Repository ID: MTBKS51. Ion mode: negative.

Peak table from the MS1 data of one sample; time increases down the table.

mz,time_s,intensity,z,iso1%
723.586,1061,2.7e1,-,-
925.234,1061,2.3e1,-,-
339.203,1061,2.2e1,-,-
119.949,1061,1.0e1,-,-
1001.276,1061,7.1e0,-,-
695.559,1061,3.1e1,-,-
759.638,1061,2.3e1,-,-
201.859,1061,2.2e1,-,-
696.548,1062,1.3e1,-,-
137.894,1062,1.1e1,-,-
183.857,1062,7.1e0,-,-
152.039,1062,6.1e0,-,-
700.507,1062,2.2e1,-,-
184.866,1062,1.3e1,-,-
118.928,1063,1.1e1,-,-
572.434,1064,3.0e1,-,-
669.500,1064,2.7e1,-,-
135.895,1064,2.5e1,-,-
481.330,1064,2.9e1,-,-
655.508,1064,1.5e1,-,-
613.439,1065,3.0e1,-,-
238.832,1065,8.6e0,-,-
572.442,1066,2.8e1,-,-
684.512,1066,1.3e1,-,-
691.541,1067,2.4e1,-,-
1013.610,1067,2.0e1,-,-
339.200,1067,1.7e1,-,-
263.173,1067,2.7e1,-,-
118.903,1072,2.5e1,-,-
123.904,1073,1.7e1,-,-
124.890,1073,1.5e1,-,-
143.868,1074,3.6e1,-,-
157.865,1074,3.3e1,-,-
136.878,1074,3.2e1,-,-
122.895,1074,3.0e1,-,-
289.802,1074,2.9e1,-,-
245.808,1075,2.8e1,-,-
623.643,1075,1.9e1,-,-
677.617,1075,1.8e1,-,-
280.773,1075,1.8e1,-,-
634.608,1076,3.2e1,-,-
410.765,1076,3.1e1,-,-
251.836,1076,1.5e1,-,-
761.572,1076,2.9e1,-,-
562.683,1076,2.9e1,-,-
414.759,1077,3.0e1,-,-
100.928,1077,2.7e1,-,-
138.875,1077,2.7e1,-,-
798.551,1077,1.9e1,-,-
350.848,1077,1.7e1,-,-
484.700,1077,1.7e1,-,-
101.944,1077,1.6e1,-,-
347.798,1077,2.3e1,-,-
706.611,1077,2.2e1,-,-
578.729,1077,1.5e1,-,-
537.725,1078,3.4e1,-,-
515.691,1078,3.3e1,-,-
508.725,1078,3.1e1,-,-
135.906,1078,2.9e1,-,-
274.861,1078,2.1e1,-,-
576.643,1078,2.1e1,-,-
504.724,1078,2.0e1,-,-
445.762,1078,1.6e1,-,-
354.776,1078,1.6e1,-,-
693.592,1078,1.9e1,-,-
408.788,1079,3.2e1,-,-
421.796,1079,3.0e1,-,-
346.787,1079,1.7e1,-,-
308.869,1079,1.7e1,-,-
637.643,1079,1.6e1,-,-
208.845,1079,1.6e1,-,-
129.937,1079,1.2e1,-,-
443.765,1079,2.0e1,-,-
255.834,1079,1.7e1,-,-
581.642,1079,1.1e1,-,-
492.737,1080,2.5e1,-,-
642.654,1080,3.2e1,-,-
103.921,1080,2.8e1,-,-
353.852,1080,1.4e1,-,-
114.942,1080,1.1e1,-,-
216.868,1080,1.0e1,-,-
523.718,1081,2.5e1,-,-
467.778,1081,2.2e1,-,-
804.575,1081,1.9e1,-,-
704.615,1081,1.2e1,-,-
144.947,1081,1.0e1,-,-
658.648,1081,3.2e1,-,-
788.571,1081,2.3e1,-,-
542.724,1081,2.1e1,-,-
711.586,1081,1.2e1,-,-
654.656,1082,3.6e1,-,-
375.802,1082,2.0e1,-,-
436.724,1082,1.8e1,-,-
599.722,1082,1.1e1,-,-
537.719,1082,3.4e1,-,-
726.597,1082,3.0e1,-,-
186.876,1082,1.9e1,-,-
162.936,1082,1.5e1,-,-
672.644,1082,1.5e1,-,-
480.733,1083,3.2e1,-,-
496.725,1083,2.9e1,-,-
406.733,1083,1.2e1,-,-
568.724,1083,3.0e1,-,-
290.799,1083,2.8e1,-,-
252.834,1083,2.5e1,-,-
101.944,1083,1.7e1,-,-
599.715,1083,1.6e1,-,-
767.548,1083,1.1e1,-,-
917.479,1083,8.5e0,-,-
433.741,1083,8.1e0,-,-
190.877,1084,2.0e1,-,-
157.936,1084,1.0e1,-,-
418.806,1084,9.3e0,-,-
253.836,1084,2.2e1,-,-
135.900,1084,1.4e1,-,-
230.871,1084,1.3e1,-,-
254.831,1084,8.1e0,-,-
555.729,1085,1.0e1,-,-
118.945,1085,8.3e0,-,-
117.937,1085,1.7e1,-,-
138.909,1085,1.3e1,-,-
465.788,1085,1.2e1,-,-
424.782,1086,2.9e1,-,-
788.582,1086,2.1e1,-,-
504.723,1086,1.4e1,-,-
497.708,1086,1.4e1,-,-
743.565,1086,9.1e0,-,-
492.727,1086,2.1e1,-,-
533.727,1086,2.0e1,-,-
380.794,1086,1.6e1,-,-
524.716,1086,8.3e0,-,-
449.787,1086,8.1e0,-,-
613.701,1087,2.3e1,-,-
391.790,1088,1.4e1,-,-
624.648,1088,8.1e0,-,-
190.876,1088,1.9e1,-,-
115.921,1088,9.1e0,-,-
196.883,1089,8.1e0,-,-
146.892,1089,1.2e1,-,-
182.899,1089,1.1e1,-,-
525.717,1090,3.2e1,-,-
332.795,1090,1.5e1,-,-
261.873,1090,9.5e0,-,-
605.676,1091,1.7e1,-,-
194.903,1091,1.1e1,-,-
346.794,1091,9.1e0,-,-
152.898,1091,2.8e1,-,-
100.938,1091,1.8e1,-,-
129.882,1091,1.4e1,-,-
582.716,1091,9.4e0,-,-
642.665,1092,1.3e1,-,-
611.714,1092,1.1e1,-,-
352.849,1092,3.1e1,-,-
454.788,1092,1.2e1,-,-
395.788,1092,8.1e0,-,-
728.600,1092,6.1e0,-,-
604.661,1093,5.1e0,-,-
117.933,1093,1.4e1,-,-
521.689,1093,6.1e0,-,-
358.819,1093,5.1e0,-,-
178.982,1094,1.1e1,-,-
759.579,1094,8.1e0,-,-
157.937,1094,5.1e0,-,-
409.796,1094,4.1e0,-,-
392.748,1094,4.1e0,-,-
145.931,1095,2.8e1,-,-
671.657,1096,1.1e1,-,-
318.798,1096,5.1e0,-,-
174.878,1096,3.1e1,-,-
262.857,1097,3.5e1,-,-
103.923,1097,2.0e1,-,-
128.928,1097,4.1e0,-,-
607.670,1097,5.1e0,-,-
186.883,1098,7.1e0,-,-
571.730,1098,6.1e0,-,-
389.791,1098,6.1e0,-,-
456.765,1098,8.1e0,-,-
459.748,1098,8.1e0,-,-
380.796,1098,5.1e0,-,-
352.860,1099,1.7e1,-,-
117.942,1099,7.6e0,-,-
132.871,1099,5.1e0,-,-
218.870,1100,3.2e1,-,-
105.935,1100,7.1e0,-,-
162.987,1101,1.1e1,-,-
101.950,1101,1.1e1,-,-
454.780,1101,7.1e0,-,-
162.936,1101,7.1e0,-,-
115.922,1101,6.1e0,-,-
130.885,1101,6.2e0,-,-
640.661,1102,4.1e0,-,-
276.813,1102,3.0e0,-,-
570.707,1102,1.4e1,-,-
421.800,1102,9.1e0,-,-
171.878,1102,7.1e0,-,-
104.930,1102,5.7e0,-,-
180.907,1103,1.1e1,-,-
578.730,1103,4.1e0,-,-
174.881,1103,3.0e1,-,-
206.976,1103,1.8e1,-,-
